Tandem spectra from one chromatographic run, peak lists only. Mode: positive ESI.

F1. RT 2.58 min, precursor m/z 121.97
80.9456 -> 95
98.9560 -> 24
116.9664 -> 100
118.9705 -> 1
121.9663 -> 4

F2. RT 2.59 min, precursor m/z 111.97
84.0120 -> 4
88.0047 -> 5
88.9529 -> 83
88.9908 -> 18
89.0025 -> 100
95.0062 -> 3
98.0077 -> 49
102.0222 -> 9
106.9637 -> 4
107.0011 -> 6
111.9685 -> 50

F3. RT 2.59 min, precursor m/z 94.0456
80.0348 -> 32
81.0473 -> 3
82.0144 -> 100
91.0014 -> 6
94.0418 -> 3

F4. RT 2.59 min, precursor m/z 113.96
90.9482 -> 100
91.0015 -> 4
91.0579 -> 6
96.0812 -> 4
108.9586 -> 5
113.9639 -> 70

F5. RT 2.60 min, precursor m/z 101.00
82.9423 -> 4
83.0497 -> 100
83.0863 -> 3
89.0025 -> 67
90.0013 -> 6
98.0075 -> 18
99.0064 -> 3

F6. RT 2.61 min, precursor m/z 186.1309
83.0865 -> 4
83.9215 -> 3
93.0371 -> 26
95.0164 -> 11
107.0526 -> 6
113.9645 -> 4
121.0682 -> 3
127.0939 -> 14
130.1228 -> 6
140.1072 -> 4
145.1041 -> 42
162.9071 -> 24
163.1148 -> 100
181.1257 -> 3

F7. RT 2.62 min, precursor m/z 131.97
80.9933 -> 3
86.0970 -> 100
88.0048 -> 27
89.0025 -> 9
90.9038 -> 93
90.9482 -> 17
97.0096 -> 10
98.0075 -> 2
99.0037 -> 23
108.9143 -> 6
113.9639 -> 59
115.9642 -> 7
121.9666 -> 19
122.0195 -> 60

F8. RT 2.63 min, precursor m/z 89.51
87.0046 -> 100
87.5064 -> 2

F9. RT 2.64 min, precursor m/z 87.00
86.9564 -> 4
87.0046 -> 100
87.0446 -> 79
87.0809 -> 4
87.0922 -> 16

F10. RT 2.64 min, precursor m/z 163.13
80.9456 -> 20
84.9603 -> 1
98.9559 -> 6
116.9664 -> 16
139.9821 -> 100

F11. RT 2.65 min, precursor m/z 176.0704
84.9600 -> 1
106.9925 -> 1
118.0655 -> 1
130.0651 -> 44
148.0754 -> 7
158.0600 -> 30
176.0705 -> 100

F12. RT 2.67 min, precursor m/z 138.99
81.0705 -> 1
83.0495 -> 4
93.0702 -> 7
95.0493 -> 2
95.0862 -> 1
97.0651 -> 3
97.9598 -> 13
113.9640 -> 7
114.9709 -> 2
115.9703 -> 100
116.9723 -> 15
121.0286 -> 25
121.1013 -> 4
131.9735 -> 1

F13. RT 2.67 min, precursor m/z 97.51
86.0070 -> 100
88.9530 -> 12
90.9482 -> 17
95.0123 -> 4

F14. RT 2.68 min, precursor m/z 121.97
80.9456 -> 94
98.9560 -> 24
116.9664 -> 100
121.9663 -> 3

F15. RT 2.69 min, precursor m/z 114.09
90.9481 -> 100
91.0014 -> 1
91.0576 -> 4
96.0811 -> 4
97.0651 -> 1
108.9587 -> 7
114.0915 -> 85

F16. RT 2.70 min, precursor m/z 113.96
86.0606 -> 1
90.9481 -> 100
91.0013 -> 2
91.0577 -> 7
96.0811 -> 4
97.0651 -> 2
100.9438 -> 2
108.9585 -> 7
113.9639 -> 86

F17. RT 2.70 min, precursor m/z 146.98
84.9602 -> 13
91.0546 -> 4
105.9541 -> 14
119.0686 -> 19
119.0857 -> 3
123.9645 -> 100
124.0149 -> 10
128.9511 -> 1
146.9799 -> 4

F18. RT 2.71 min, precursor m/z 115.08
90.9484 -> 30
91.9487 -> 28
92.0001 -> 24
97.0653 -> 100
111.0028 -> 5

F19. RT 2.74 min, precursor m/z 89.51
87.0045 -> 100
87.5060 -> 3

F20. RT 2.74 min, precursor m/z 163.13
80.9456 -> 23
89.0602 -> 3
98.9559 -> 6
116.9664 -> 14
139.9821 -> 100

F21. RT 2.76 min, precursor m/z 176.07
98.9066 -> 1
118.0852 -> 1
125.0022 -> 1
130.0651 -> 43
145.9799 -> 1
148.0757 -> 5
153.1578 -> 1
158.0599 -> 26
176.0705 -> 100

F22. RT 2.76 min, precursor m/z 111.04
81.0703 -> 1
83.0497 -> 5
83.0859 -> 1
87.0045 -> 11
88.0047 -> 100
91.0547 -> 2
93.0702 -> 7
97.0099 -> 24
106.0038 -> 1
106.0152 -> 1

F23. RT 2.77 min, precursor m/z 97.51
86.0070 -> 100
88.9528 -> 9
90.9482 -> 10
95.0116 -> 3

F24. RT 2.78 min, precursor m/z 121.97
80.9456 -> 94
98.9560 -> 27
116.9664 -> 100
121.9663 -> 4

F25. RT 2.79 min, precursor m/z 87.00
87.0045 -> 100
87.0446 -> 78
87.0923 -> 14
87.0990 -> 3

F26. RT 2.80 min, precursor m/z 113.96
81.9966 -> 1
86.0609 -> 1
90.9482 -> 100
91.0014 -> 5
91.0578 -> 5
96.0812 -> 4
108.9584 -> 4
113.9639 -> 87

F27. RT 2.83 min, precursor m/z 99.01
80.9456 -> 9
81.0705 -> 23
87.0046 -> 100
88.0047 -> 26
90.9482 -> 13
96.0097 -> 4
97.0100 -> 6

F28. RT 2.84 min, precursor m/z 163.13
80.9456 -> 22
84.9603 -> 1
89.0602 -> 4
98.9559 -> 5
107.0704 -> 1
116.9664 -> 13
139.9821 -> 100

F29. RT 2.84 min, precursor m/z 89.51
87.0046 -> 100
87.5061 -> 3

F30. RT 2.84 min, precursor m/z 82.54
80.0350 -> 100
82.5379 -> 8

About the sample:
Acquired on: Q Exactive
Preparation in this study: Grown on ISP2 agar 6 days; extracted with butanol or methanol; Q Exactive LC-MS/MS.
Strain: J1074
Run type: medium control
Time: 6 days
Medium: ISP2 agar
Data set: Streptomyces albus J1074
Accession: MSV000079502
